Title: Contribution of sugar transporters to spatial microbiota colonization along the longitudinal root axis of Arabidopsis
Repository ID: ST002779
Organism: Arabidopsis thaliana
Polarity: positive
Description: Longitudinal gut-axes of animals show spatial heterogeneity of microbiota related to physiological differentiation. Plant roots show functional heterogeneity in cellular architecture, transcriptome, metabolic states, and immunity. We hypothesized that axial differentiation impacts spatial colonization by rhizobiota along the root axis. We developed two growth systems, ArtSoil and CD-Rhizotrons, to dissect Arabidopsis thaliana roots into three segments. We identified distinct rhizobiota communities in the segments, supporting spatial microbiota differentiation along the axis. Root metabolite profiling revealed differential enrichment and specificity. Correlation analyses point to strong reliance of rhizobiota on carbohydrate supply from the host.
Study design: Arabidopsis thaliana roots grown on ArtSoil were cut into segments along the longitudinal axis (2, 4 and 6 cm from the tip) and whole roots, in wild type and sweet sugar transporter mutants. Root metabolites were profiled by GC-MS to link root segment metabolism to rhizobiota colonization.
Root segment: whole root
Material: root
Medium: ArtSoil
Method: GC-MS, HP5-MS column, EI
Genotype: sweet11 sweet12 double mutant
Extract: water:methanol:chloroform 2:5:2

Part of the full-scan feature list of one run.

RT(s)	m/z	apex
989	291.1	2.4e3
990	217.1	1.1e4
990	301.1	3.9e3
990	202.0	3.5e3
990	316.1	1.2e4
990	218.1	3.1e3
993	204.1	8.0e3
995	126.1	5.7e3
995	139.1	3.7e3
995	97.0	3.5e3
996	157.1	9.2e3
996	155.0	4.0e3
996	229.1	3.0e3
996	111.1	2.6e3
996	83.0	2.3e3
998	205.1	4.8e3
998	319.1	8.0e3
999	257.2	3.1e3
1001	221.0	6.4e3
1001	281.0	3.6e3
1001	295.1	3.0e3
1001	369.1	2.3e3
1002	139.1	6.2e3
1002	155.0	6.1e3
1002	111.1	4.2e3
1002	157.1	1.3e4
1002	126.1	7.8e3
1002	97.1	5.0e3
1002	229.1	4.5e3
1002	83.0	3.7e3
1002	143.0	2.3e3
1002	231.1	2.2e3
1002	125.0	2.2e3
1002	247.1	2.6e3
1004	71.1	5.5e3
1004	85.1	4.9e3
1004	99.0	2.2e3
1004	113.1	2.5e3
1005	218.1	4.3e3
1009	299.1	2.4e3
1012	157.1	1.2e4
1012	97.1	7.0e3
1012	83.1	7.0e3
1012	68.1	6.6e3
1012	110.0	6.3e3
1012	155.1	5.5e3
1012	409.1	4.9e3
1012	139.1	4.8e3
1012	231.1	2.4e3
1012	179.1	2.1e3
1012	81.1	1.6e4
1012	67.1	1.5e4
1012	117.0	1.5e4
1012	262.2	1.4e4
1012	95.1	1.3e4
1012	145.0	1.1e4
1012	96.1	9.4e3
1012	109.1	8.6e3
1012	82.1	8.6e3
1012	135.1	8.5e3
1012	150.1	7.7e3
1012	80.0	7.4e3
1012	178.1	7.2e3
1012	121.1	7.0e3
1012	93.0	6.8e3
1012	136.1	6.1e3
1012	94.1	5.7e3
1012	164.1	5.4e3
1012	229.1	5.3e3
1012	123.1	5.1e3
1012	220.2	4.8e3
1012	107.0	4.6e3
1012	111.1	4.2e3
1012	122.1	3.8e3
1012	163.1	3.7e3
1012	124.1	3.6e3
1012	173.1	3.4e3
1012	138.1	3.3e3
1012	201.1	3.2e3
1012	137.1	3.1e3
1012	151.1	3.0e3
1012	185.1	2.8e3
1012	146.1	2.6e3
1012	177.1	2.2e3
1012	234.2	2.1e3
1012	352.3	2.1e3
1012	187.0	2.5e3
1013	84.0	3.3e3
1013	222.2	3.0e3
1013	339.3	1.4e4
1013	132.0	4.0e3
1013	264.2	2.8e3
1013	180.1	2.1e3
1014	160.0	2.3e3
1015	314.3	1.2e4
1015	133.0	7.8e3
1015	337.2	3.4e3
1015	243.0	2.4e3
1015	95.1	1.6e4
1015	93.1	1.3e4
1015	108.1	1.2e4
1015	67.1	1.2e4
1015	80.1	1.0e4
1015	107.1	9.9e3
1015	135.1	8.1e3
1015	91.0	8.0e3
1015	94.1	7.9e3
1015	121.1	7.8e3
1015	109.1	6.7e3
1015	122.1	5.2e3
1015	105.0	4.8e3
1015	136.1	4.8e3
1015	74.1	4.5e3
1015	163.1	3.9e3
1015	218.1	3.9e3
1015	130.0	3.4e3
1015	61.0	2.1e3
1015	92.0	2.1e3
1015	118.0	2.1e3
1015	129.0	1.5e4
1015	335.2	9.8e3
1015	131.0	9.2e3
1015	119.0	5.2e3
1015	150.1	4.5e3
1015	173.1	4.2e3
1015	116.0	3.1e3
1015	350.2	3.0e3
1015	164.1	2.4e3
1015	106.0	2.2e3
1015	299.0	3.4e3
1016	101.0	2.9e3
1016	357.1	3.8e3
1016	339.2	1.3e4
1016	98.0	3.2e3
1016	199.0	2.8e3
1016	264.2	3.2e3
1016	222.2	2.6e3
1017	337.2	2.5e3
1018	262.1	4.0e3
1018	217.1	1.3e4
1018	202.1	3.4e3
1018	305.1	3.1e3
1018	365.1	2.7e3
1018	221.0	2.3e3
1018	103.0	5.9e3
1018	364.1	4.4e3
1018	189.0	3.9e3
1018	394.2	3.8e3
1018	393.1	3.2e3
1018	336.1	2.6e3
1018	219.1	2.3e3
1019	171.0	2.7e3
1020	372.2	4.2e3
1023	91.0	4.6e3
1023	126.1	4.4e3
1023	139.1	3.4e3
1023	111.1	1.9e4
1023	67.0	1.9e4
1023	84.1	1.5e4
1023	85.1	1.4e4
1023	215.1	1.4e4
1023	109.1	1.3e4
1023	61.0	1.3e4
1023	89.0	1.2e4
1023	105.0	1.2e4
1023	99.1	1.2e4
1023	327.2	1.1e4
1023	70.1	1.1e4
1023	112.1	1.0e4
1023	229.1	8.5e3
1023	199.1	8.4e3
1023	135.0	8.3e3
1023	173.1	8.1e3
1023	93.0	7.4e3
1023	121.1	7.2e3
1023	311.2	7.2e3
1023	157.0	7.2e3
1023	96.1	6.8e3
1023	125.1	6.7e3
1023	174.1	6.7e3
1023	213.1	6.6e3
1023	154.1	6.6e3
1023	101.0	6.6e3
1023	107.1	6.4e3
1023	82.1	6.0e3
1023	68.0	5.8e3
1023	269.1	5.7e3
1023	123.1	5.5e3
1023	86.0	4.5e3
1023	339.3	4.4e3
1023	87.0	4.2e3
1023	113.1	4.1e3
1023	189.0	4.1e3
1023	153.0	3.9e3
1023	216.1	3.6e3
1023	110.1	3.3e3
1023	140.1	3.0e3
1023	88.0	2.4e3
1023	266.2	2.3e3
1023	124.0	2.3e3
